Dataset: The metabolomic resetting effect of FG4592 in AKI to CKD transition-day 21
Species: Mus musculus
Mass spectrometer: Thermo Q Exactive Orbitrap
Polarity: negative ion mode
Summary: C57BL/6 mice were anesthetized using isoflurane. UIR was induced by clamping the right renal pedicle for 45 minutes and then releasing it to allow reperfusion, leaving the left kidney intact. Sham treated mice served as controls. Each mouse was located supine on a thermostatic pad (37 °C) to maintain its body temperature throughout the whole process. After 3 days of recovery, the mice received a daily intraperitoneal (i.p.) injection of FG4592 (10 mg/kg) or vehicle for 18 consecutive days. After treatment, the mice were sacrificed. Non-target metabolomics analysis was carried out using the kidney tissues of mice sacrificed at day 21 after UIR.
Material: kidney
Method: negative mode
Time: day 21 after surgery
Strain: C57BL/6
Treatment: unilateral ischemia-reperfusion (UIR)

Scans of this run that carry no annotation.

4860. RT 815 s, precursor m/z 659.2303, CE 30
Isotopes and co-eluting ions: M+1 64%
53.913:4 61.987:39 73.060:5 78.958:75 115.919:61 116.927:69 150.979:25 152.995:96 171.005:21 172.954:39 178.884:9 179.891:68 180.899:46 196.894:88 205.908:6 208.894:6 227.029:6 235.918:33 236.926:100 237.930:6 252.920:6 255.233:28 270.933:9 276.959:6 278.938:8 283.265:7 292.953:9 309.956:11 331.266:8 404.719:6 490.559:6 526.917:7 551.193:21

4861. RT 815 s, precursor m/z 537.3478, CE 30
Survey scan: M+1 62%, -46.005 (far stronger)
61.987:4 84.065:2 116.927:4 148.094:2 152.995:9 237.222:4 263.241:4 266.985:2 267.741:2 280.266:14 281.270:2 433.264:100 434.267:22

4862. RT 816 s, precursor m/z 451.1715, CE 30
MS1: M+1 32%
50.038:3 61.987:17 78.957:13 126.014:4 140.011:21 196.037:46 202.152:5 253.217:6 255.233:35 269.035:7 270.034:45 271.031:100 272.032:84 273.030:51 290.046:6 300.339:4

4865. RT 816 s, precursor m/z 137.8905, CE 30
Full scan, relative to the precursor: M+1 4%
65.997:3 93.033:11 99.924:8 109.003:15 137.890:100

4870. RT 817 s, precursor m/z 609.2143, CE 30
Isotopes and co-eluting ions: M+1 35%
61.986:6 78.957:65 82.952:19 84.950:10 112.985:5 115.919:87 116.927:58 150.979:24 152.995:100 171.005:20 172.954:37 179.891:48 180.900:38 181.906:7 196.894:74 205.908:16 206.914:5 235.919:40 236.926:97 252.923:9 253.929:18 255.234:5 281.250:19 344.696:4 437.203:7 501.174:34 518.176:24 525.081:4 543.182:8 573.197:6 574.197:5 609.215:21

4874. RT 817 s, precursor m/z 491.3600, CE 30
433.264:100 434.266:18

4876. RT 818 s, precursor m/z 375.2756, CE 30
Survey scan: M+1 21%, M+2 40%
57.444:80 62.763:94 92.670:100 108.855:85 109.481:88

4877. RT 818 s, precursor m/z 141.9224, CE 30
99.924:100 100.924:8 109.933:15 141.923:13

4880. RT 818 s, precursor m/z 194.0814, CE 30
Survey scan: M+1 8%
66.033:1 108.044:1 110.071:1 125.927:1 130.990:1 134.036:2 136.998:1 148.060:1 149.059:1 176.894:4 178.026:3 194.081:100

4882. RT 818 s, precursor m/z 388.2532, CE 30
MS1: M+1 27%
61.987:1 80.963:1 84.050:1 89.023:1 106.979:1 186.781:1 200.918:1 211.022:1 388.254:100

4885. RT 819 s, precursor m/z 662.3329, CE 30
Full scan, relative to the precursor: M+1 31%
61.986:2 78.957:2 107.125:2 121.999:2 152.994:20 157.975:2 196.037:15 268.060:12 303.233:100 304.237:13 305.211:2 337.007:2 392.976:2 456.051:3 460.887:3 500.281:8 511.170:4

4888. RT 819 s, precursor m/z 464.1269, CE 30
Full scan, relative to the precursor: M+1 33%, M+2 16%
61.987:100 78.957:3 140.011:4 196.037:5 267.269:2 419.052:3

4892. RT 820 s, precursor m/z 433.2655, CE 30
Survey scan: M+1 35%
61.986:1 78.061:1 78.900:1 88.038:1 152.994:4 255.019:2 269.033:2 415.318:1 433.263:100

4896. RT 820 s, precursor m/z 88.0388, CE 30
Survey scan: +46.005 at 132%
59.012:3 71.012:2 88.039:100

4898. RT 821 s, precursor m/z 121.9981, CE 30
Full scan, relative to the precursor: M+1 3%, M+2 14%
61.987:3 65.965:2 65.997:45 66.033:5 67.000:3 80.076:2 93.033:3 94.028:100 94.979:10 95.012:35 121.999:30

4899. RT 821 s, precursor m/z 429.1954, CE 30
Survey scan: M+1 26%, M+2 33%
100.932:4 115.919:100 116.919:5 116.927:5 172.954:5 239.120:5 343.169:5 358.193:8 371.167:4 386.189:6

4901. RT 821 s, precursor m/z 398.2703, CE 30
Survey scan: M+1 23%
88.039:100 267.055:4 398.272:3

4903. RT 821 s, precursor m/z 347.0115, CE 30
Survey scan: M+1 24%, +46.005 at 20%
81.041:2 174.137:2 177.138:2 214.914:39 235.167:2 260.140:2 310.992:3 329.001:23 329.251:2 330.002:2 334.976:7 347.011:100

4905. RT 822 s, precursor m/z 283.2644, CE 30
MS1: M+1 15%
141.089:1 283.265:100

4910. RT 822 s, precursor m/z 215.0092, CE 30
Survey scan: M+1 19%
59.012:2 77.875:1 215.009:100

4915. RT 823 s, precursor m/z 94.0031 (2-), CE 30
50.002:7 56.866:3 58.355:3 63.307:3 64.005:4 64.966:3 65.013:100 65.997:32 66.008:6 66.016:4 66.033:17 67.028:7 67.928:3 68.013:37 73.480:4 76.968:44 79.300:4 79.956:8 94.003:70 128.858:4 169.749:5

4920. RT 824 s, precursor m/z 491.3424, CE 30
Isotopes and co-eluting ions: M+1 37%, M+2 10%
433.264:100 434.265:19

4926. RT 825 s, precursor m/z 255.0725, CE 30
255.190:1 255.202:1 255.233:100

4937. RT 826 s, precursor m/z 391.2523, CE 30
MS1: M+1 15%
78.903:46 94.979:64 208.900:51 255.235:100

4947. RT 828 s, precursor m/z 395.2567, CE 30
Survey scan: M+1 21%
61.987:6 78.957:100 96.968:3 395.257:15

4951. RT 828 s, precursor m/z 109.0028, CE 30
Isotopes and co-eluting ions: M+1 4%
64.005:11 65.997:12 66.033:15 99.924:29 109.003:100

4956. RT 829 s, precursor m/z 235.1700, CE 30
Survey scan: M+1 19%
58.940:1 96.958:1 216.912:1 235.170:100

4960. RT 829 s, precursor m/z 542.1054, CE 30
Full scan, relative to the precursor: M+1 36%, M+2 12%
61.987:100 224.069:2 255.233:18 256.236:28 274.881:4 275.880:2 276.878:9 390.969:5

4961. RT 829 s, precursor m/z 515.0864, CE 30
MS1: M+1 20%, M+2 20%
68.994:18 112.984:60 305.249:12 329.003:3 347.012:100 348.012:14 365.023:2 383.121:37 384.120:3 461.097:18 469.212:11

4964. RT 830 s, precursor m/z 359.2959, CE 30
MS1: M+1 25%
59.012:2 226.987:3 269.034:2 315.305:1 323.205:2 331.268:3 341.216:1 359.296:100

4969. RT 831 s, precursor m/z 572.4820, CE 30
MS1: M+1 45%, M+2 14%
61.986:40 152.995:11 193.135:8 267.324:8 284.269:25 285.270:11 373.104:8 391.236:33 392.240:50 393.234:100 394.236:29 511.715:7

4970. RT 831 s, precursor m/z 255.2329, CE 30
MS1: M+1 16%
255.191:1 255.197:2 255.233:100

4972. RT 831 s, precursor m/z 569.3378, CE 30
224.069:12 242.080:3 283.265:100 284.268:36 391.235:27 392.237:4 508.341:8 509.344:6

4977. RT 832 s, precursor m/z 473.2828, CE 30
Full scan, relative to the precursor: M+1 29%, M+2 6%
61.987:1 135.030:1 473.283:100

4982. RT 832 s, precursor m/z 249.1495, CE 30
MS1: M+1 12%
73.028:3 107.145:2 120.031:2 125.927:4 133.044:2 205.160:3 219.070:2 249.150:100

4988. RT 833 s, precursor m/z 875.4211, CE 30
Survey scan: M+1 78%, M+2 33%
116.927:3 473.283:100 474.287:15

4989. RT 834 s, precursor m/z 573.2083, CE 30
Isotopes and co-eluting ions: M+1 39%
61.986:1 78.957:1 89.870:1 110.848:1 152.994:3 293.966:1 305.085:6 306.085:1 328.106:1 368.049:12 393.235:1 394.235:3 471.266:1 472.271:1 573.209:100

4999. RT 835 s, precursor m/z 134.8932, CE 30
92.024:4 99.924:1 134.893:100

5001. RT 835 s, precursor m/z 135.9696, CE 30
65.013:3 65.997:10 80.963:10 87.114:2 92.024:29 92.049:10 93.033:54 94.028:2 99.924:19 100.924:3 105.959:2 108.044:7 109.003:77 109.941:7 135.970:100

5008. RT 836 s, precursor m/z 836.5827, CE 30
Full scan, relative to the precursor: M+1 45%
59.012:7 78.957:5 107.085:2 121.100:2 152.995:7 168.042:4 175.148:3 177.164:4 191.179:2 229.196:13 249.187:3 255.234:5 283.242:64 284.242:5 293.213:2 301.218:3 303.233:5 311.224:5 312.227:4 327.234:100 328.237:10 329.249:2 377.246:5 419.257:2 448.321:16 466.331:49 467.334:5 776.559:2
